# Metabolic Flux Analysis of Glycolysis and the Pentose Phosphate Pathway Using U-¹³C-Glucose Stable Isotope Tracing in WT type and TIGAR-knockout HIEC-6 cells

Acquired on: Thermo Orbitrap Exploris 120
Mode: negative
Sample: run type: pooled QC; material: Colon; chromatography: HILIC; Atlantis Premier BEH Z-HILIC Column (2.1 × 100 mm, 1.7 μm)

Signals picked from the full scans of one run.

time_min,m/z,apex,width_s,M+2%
4.65,141.0101,5.1e4,8,-
4.65,120.0259,2.2e4,8,-
4.66,85.0043,2.3e5,3,-
4.66,144.0278,2.1e5,4,-
4.66,98.9490,2.0e5,5,-
4.66,84.9906,2.5e5,9,-
4.66,83.0250,1.2e5,5,-
4.66,98.0224,1.0e5,5,-
4.66,105.0323,8.7e4,4,-
4.66,102.0197,7.3e4,4,-
4.66,75.0218,4.3e4,3,-
4.66,126.0172,3.6e4,5,-
4.68,85.0043,2.0e5,3,-
4.68,73.0295,1.5e5,2,-
4.68,96.9696,8.3e4,13,-
4.68,141.9602,4.0e4,3,-
4.68,101.9338,3.3e4,4,-
4.68,123.9496,2.6e4,3,-
4.68,89.9257,2.6e4,4,-
4.68,73.0125,2.4e4,4,-
4.68,118.0159,2.5e5,13,-
4.68,75.0280,2.4e5,5,-
4.68,146.9659,2.2e5,2,-
4.68,120.0205,7.9e4,25,-
4.68,132.9234,3.5e4,5,-
4.69,104.0129,1.8e5,7,-
4.69,112.0516,1.7e5,7,-
4.71,101.0244,4.2e4,33,-
4.71,128.0353,1.9e5,2,-
4.71,73.0295,1.6e5,2,-
4.71,112.9856,1.5e5,21,-
4.71,116.0717,1.4e5,7,-
4.71,119.9470,4.4e4,3,-
4.72,134.0472,1.8e5,19,-
4.72,78.9189,7.6e4,5,-
4.73,99.9258,2.5e5,2,-
4.73,121.0156,2.4e5,5,-
4.73,85.0043,2.0e5,2,-
4.73,80.9168,6.8e4,6,-
4.74,112.0153,1.3e5,6,-
